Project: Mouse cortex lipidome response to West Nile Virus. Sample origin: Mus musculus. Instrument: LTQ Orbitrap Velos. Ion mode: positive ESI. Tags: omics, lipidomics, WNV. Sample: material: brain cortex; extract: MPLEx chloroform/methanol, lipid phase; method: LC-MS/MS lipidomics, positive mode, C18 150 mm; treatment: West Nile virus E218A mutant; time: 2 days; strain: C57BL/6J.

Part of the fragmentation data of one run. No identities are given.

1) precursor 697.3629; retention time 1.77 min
strong (>30%): 323.2977 652.7520 680.1956
medium (5-30%): 340.0347 512.3884 567.0983 611.8825 612.7215 634.0118 634.7897 660.9294 665.4312 678.8522 688.4813

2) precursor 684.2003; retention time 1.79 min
strong (>30%): 149.0443 221.0839 341.0172 355.0687 359.0276
medium (5-30%): 167.0542 225.0423 239.0946 281.0492 285.0084 299.0593 400.9850 429.0883 615.7335

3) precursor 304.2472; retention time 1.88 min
strong (>30%): 164.9200
medium (5-30%): 128.9529 145.8770 161.1328 177.0673 218.8629 256.1119 278.8264
weak (<5%): 264.2169

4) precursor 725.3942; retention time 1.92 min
strong (>30%): 351.3821 639.5529 708.2125
medium (5-30%): 340.1652 364.3038 627.6675 640.5302 661.8989 679.5363 680.3524 681.5048 686.8680 707.0408 716.3011

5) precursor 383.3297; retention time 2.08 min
strong (>30%): 338.7028 365.2474
medium (5-30%): 137.1777 163.1793 247.2198 298.8136 322.8852 323.8914 337.8544 339.9508 346.7944 348.0255 355.2930 366.3204

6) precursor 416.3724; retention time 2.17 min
strong (>30%): 371.3149 399.1838
medium (5-30%): 276.9919 330.8233 353.2180 356.9753 381.1740 397.9208
weak (<5%): 315.0659 332.9698

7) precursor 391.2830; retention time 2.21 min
strong (>30%): 113.0436 148.9668 279.0969
medium (5-30%): 166.9690 261.0981

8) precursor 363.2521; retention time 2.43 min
strong (>30%): 247.0706
medium (5-30%): 99.0724 148.9966 265.1541 344.9055
weak (<5%): 246.0375 318.9609

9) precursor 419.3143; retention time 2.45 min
strong (>30%): 127.0976 275.0724 293.1463
medium (5-30%): 149.0934 375.0014 401.0882 402.1901
weak (<5%): 374.1278

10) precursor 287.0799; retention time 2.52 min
strong (>30%): 177.0342
medium (5-30%): 224.8987 241.1204 241.9363 243.0804 269.1721
weak (<5%): 270.2869

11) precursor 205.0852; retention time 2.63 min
strong (>30%): 163.9094 187.1425
medium (5-30%): 109.0944 115.8451 131.0942 141.0778 145.0860 147.0927 148.0149 149.1093 159.1655 177.1348 188.0916
weak (<5%): 161.1267

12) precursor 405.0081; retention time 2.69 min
strong (>30%): 274.9251 292.8804 306.9598
medium (5-30%): 97.0603 289.0655 387.2152
weak (<5%): 360.1458 386.3136

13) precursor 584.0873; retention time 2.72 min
strong (>30%): 404.9594 454.2321 504.1224 566.2001 567.1440 575.9999
medium (5-30%): 325.1223 370.0969 437.0391 539.2020 551.1920 565.2240 567.9553 575.3646

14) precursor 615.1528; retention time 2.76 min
strong (>30%): 324.0016 358.1151 597.3667
medium (5-30%): 357.1563 359.2970 369.1764 385.1224 468.3002 486.1768 490.0519 552.6096 579.3046 598.1865 606.0806

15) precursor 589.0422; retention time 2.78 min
strong (>30%): 427.0305 525.0490 542.1030 543.1741 570.2388 571.3305
medium (5-30%): 348.0333 348.9956 438.1242 491.1958 524.1193 526.0923 544.2162 572.2917

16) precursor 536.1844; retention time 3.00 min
strong (>30%): 149.0445 281.0501 299.0607 415.0354
medium (5-30%): 132.0763 167.0549 221.0837 223.0622 239.0925 280.0910 341.0155 344.9756 359.0279
weak (<5%): 225.0422

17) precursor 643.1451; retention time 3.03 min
strong (>30%): 268.1029
medium (5-30%): 132.0768
weak (<5%): 136.0603

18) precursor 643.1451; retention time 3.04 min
strong (>30%): 342.3895 518.0223 625.2064
medium (5-30%): 268.0972 347.2022 374.9410 385.3793 392.9271 418.2017 460.2895 461.1150 485.5370 516.5118 597.6030

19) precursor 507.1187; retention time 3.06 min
strong (>30%): 257.0182 382.0435
medium (5-30%): 132.0711 489.4131

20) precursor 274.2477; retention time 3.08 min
strong (>30%): 121.0281 142.0692 167.0333 184.1329 196.1111 197.0436 211.0972 229.1075 257.1012
medium (5-30%): 196.0607 228.1241 238.2332 243.1424 268.0977

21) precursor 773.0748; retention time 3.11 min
strong (>30%): 148.0033 273.0177 398.0318

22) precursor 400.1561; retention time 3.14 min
strong (>30%): 148.0034 149.9993
medium (5-30%): 99.0440 132.0764 383.2065
weak (<5%): 221.2444

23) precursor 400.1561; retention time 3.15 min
strong (>30%): 131.9988 272.9937 275.0757 382.1839 383.2853
medium (5-30%): 149.9491 199.0210 268.0781 269.0981 271.0244 274.1960 300.0142 308.0176 354.3492

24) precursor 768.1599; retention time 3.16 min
strong (>30%): 643.2714 723.5111
medium (5-30%): 265.2575 292.3255 544.2437 557.4664 663.6068 670.6256 679.4971 738.4685 745.6479 753.7162 756.8459 764.6058

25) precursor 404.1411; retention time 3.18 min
strong (>30%): 279.0912 386.2707
medium (5-30%): 162.1203 360.3786 385.3458 387.2873
weak (<5%): 346.3447

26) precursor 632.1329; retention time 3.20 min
strong (>30%): 507.1447
medium (5-30%): 134.9498 341.3832 349.2743 506.4252 614.1351 617.7852 618.7689 619.7120 621.0361
weak (<5%): 278.0879

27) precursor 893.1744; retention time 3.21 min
strong (>30%): 642.8701 768.1304 813.7133 858.6903 874.8607 875.8116 876.8086
medium (5-30%): 679.4509 859.3252 861.6699 872.7137 878.3456 886.3771 887.6024

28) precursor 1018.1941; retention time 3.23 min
strong (>30%): 750.9738 769.1003 894.1586 1001.5374
medium (5-30%): 500.8351 626.2189 644.1496 752.1956 887.0043 892.8389 982.6399
weak (<5%): 762.2460 1002.3812

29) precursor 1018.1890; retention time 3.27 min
strong (>30%): 768.2017 893.0334
medium (5-30%): 626.1364 750.4990 751.1411 752.7070 885.0726 893.6418 972.5656 980.5952 983.3501 993.6770 1000.4207 1001.7539

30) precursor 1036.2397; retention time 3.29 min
strong (>30%): 635.3661 749.2753 767.6367 786.1025 876.5074 909.1721 911.1150 993.5922 996.7183 1010.1523 1015.4639 1018.5610 1023.9094 1029.6396

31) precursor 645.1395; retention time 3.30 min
strong (>30%): 268.0905 269.1203 394.2685 481.9802 498.0063 518.9217 520.1188 627.5815
medium (5-30%): 386.8776 393.2564 395.0466 464.0469 513.2410 637.7953

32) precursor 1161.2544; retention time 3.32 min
strong (>30%): 618.4363 706.7172 893.1091 894.0321 1074.4358 1103.6794 1119.5496 1131.0703 1132.7186 1144.0011
medium (5-30%): 790.4684 1079.4415 1117.7029 1149.4965

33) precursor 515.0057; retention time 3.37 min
strong (>30%): 104.9921 186.9948 268.9977
medium (5-30%): 136.9397 138.9378 202.9685

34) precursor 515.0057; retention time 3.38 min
strong (>30%): 416.9397 433.0093
medium (5-30%): 334.9350 351.0882 382.9665 398.8741 414.9194
weak (<5%): 514.9988

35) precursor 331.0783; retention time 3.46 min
strong (>30%): 166.9836 248.9497 252.9493 271.1115 286.8855 313.1350
medium (5-30%): 159.9826 165.9435 189.9390 210.2020 260.9884 299.1812 300.9699 314.0562

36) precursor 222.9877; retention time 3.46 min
strong (>30%): 162.9196 177.0601 204.9482
medium (5-30%): 110.1440 116.9352 135.0696 141.0027 163.8415 187.1837 191.1014 195.1342 204.0020 206.8748

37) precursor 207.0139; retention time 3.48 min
strong (>30%): 189.1239
medium (5-30%): 109.0914 116.9899 132.0170 137.0874 147.0901 147.9883 164.1553 165.9752 174.9450 187.0537
weak (<5%): 113.0077

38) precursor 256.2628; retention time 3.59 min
strong (>30%): 238.1578 239.1518
medium (5-30%): 124.0290 194.9731 198.0890 221.1483 226.1939
weak (<5%): 168.1414 212.9356 224.0576

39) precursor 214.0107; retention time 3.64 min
strong (>30%): 157.9251 169.1240 196.1264
medium (5-30%): 98.0444 100.0926 142.0735 153.0771 168.0251 171.0528 178.0947 197.0588
weak (<5%): 120.9478 140.0066

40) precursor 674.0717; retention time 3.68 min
strong (>30%): 277.0113 323.0185
medium (5-30%): 162.9923 192.9663 219.9772 222.9354 249.0163 251.0317 279.0266 295.0218 305.9719 322.9895 324.0071 369.0041

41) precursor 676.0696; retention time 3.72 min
strong (>30%): 279.0093 325.0164
medium (5-30%): 164.9904 221.9748 224.9331 251.0142 277.0114 281.0248 297.0195 307.9702 323.0167 324.9826 326.0052 371.0018

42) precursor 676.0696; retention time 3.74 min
strong (>30%): 370.9207
medium (5-30%): 324.9366 368.9465 370.0024 547.0333
weak (<5%): 371.8708

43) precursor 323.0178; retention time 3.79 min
strong (>30%): 305.1174
medium (5-30%): 207.1186 209.1101 225.0232 235.1196 249.1292 306.1343
weak (<5%): 190.0493 264.2907 277.2238 278.0787

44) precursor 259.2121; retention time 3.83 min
strong (>30%): 59.0542 201.1178 241.1333 242.1921
medium (5-30%): 109.0991 146.9978 175.1708 176.9799 199.0421 212.0967 213.1766 215.1364 216.9805 223.2089

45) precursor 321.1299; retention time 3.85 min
strong (>30%): 221.1573 233.1473 303.2552 304.1755
medium (5-30%): 195.0687 201.0881 210.9164 219.9582 240.2387 264.0654 276.0981 277.1680 285.3117 289.2168

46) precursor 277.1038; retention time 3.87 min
strong (>30%): 148.0053 259.1726
medium (5-30%): 139.1122 147.0862 154.1751 159.9551 175.1115 213.0090 214.0905 215.0424 231.1048 241.1147 248.1388 260.2875

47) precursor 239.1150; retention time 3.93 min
strong (>30%): 133.0856 239.1156
medium (5-30%): 151.0956 177.1112 221.1643 222.1486
weak (<5%): 195.1226 208.0599 222.1670

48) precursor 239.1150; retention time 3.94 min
strong (>30%): 132.9864 177.0407
medium (5-30%): 89.0445 151.0546 195.0500 221.1013
weak (<5%): 222.0970

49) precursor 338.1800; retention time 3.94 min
strong (>30%): 222.0855 294.1061 295.1096 306.2528 320.1848 320.2321 321.2169
medium (5-30%): 117.0536 223.0889 251.1172 303.3031 306.2182

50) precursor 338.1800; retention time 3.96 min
strong (>30%): 275.1511 293.1365 303.1860 306.2148 320.1696 321.2857
medium (5-30%): 145.0209 223.1280 233.0758 240.2750 289.1805 294.2715 302.2621 319.1748

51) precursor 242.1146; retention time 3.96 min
strong (>30%): 181.0222 197.0534 207.0378 224.0641
medium (5-30%): 127.0119 140.9913 153.0274 179.0430 181.0586 196.0695 206.0539 208.1405 225.0481
weak (<5%): 168.0383

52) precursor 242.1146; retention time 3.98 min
strong (>30%): 224.0385
medium (5-30%): 197.0775 207.0383 209.9650 225.1093

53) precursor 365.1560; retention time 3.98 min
strong (>30%): 365.1560
medium (5-30%): 174.1483
weak (<5%): 156.1375 231.9373 245.0912 263.9264 333.1257 347.2316 348.2646

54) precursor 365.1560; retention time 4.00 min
strong (>30%): 174.1564 347.1596
medium (5-30%): 207.9082 218.1587 231.9500 264.1201 288.2106 302.0944 305.3153 320.3464 329.1890 333.2446 338.1936 348.1869

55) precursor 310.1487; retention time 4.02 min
strong (>30%): 275.1487 292.1995 293.2160
medium (5-30%): 184.1417 209.0546 233.0132 247.1706 257.0810 265.1876 274.1155 278.3265
weak (<5%): 159.0805 267.1316

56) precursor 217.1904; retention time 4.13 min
strong (>30%): 172.0581 198.9841
medium (5-30%): 155.0844 173.0621 199.9857

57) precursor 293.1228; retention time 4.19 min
strong (>30%): 193.0930 250.1740 275.1260 276.1477
medium (5-30%): 123.0733 137.0965 171.1345 202.1431 240.1851 247.1300 249.1399 257.1899 258.1731 261.0952

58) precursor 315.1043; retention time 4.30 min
strong (>30%): 255.1228 297.1723
medium (5-30%): 161.1542 197.1823 227.1078 241.2107 242.2064 267.0599 270.1490 272.2502 279.2702 283.2140 298.3378 307.0296

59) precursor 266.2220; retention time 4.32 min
strong (>30%): 266.2219
medium (5-30%): 248.1025 248.1827
weak (<5%): 136.0621 160.9008 167.0448 178.0410 179.0445 205.0602 223.0705 224.9785 249.1453 249.1960

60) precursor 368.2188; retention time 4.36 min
strong (>30%): 368.2146
medium (5-30%): 350.2793
weak (<5%): 131.0693 157.9226 160.9012 176.8746 189.8113 194.1160 199.9896 250.1915 333.2433 341.9386 349.3033 350.2269
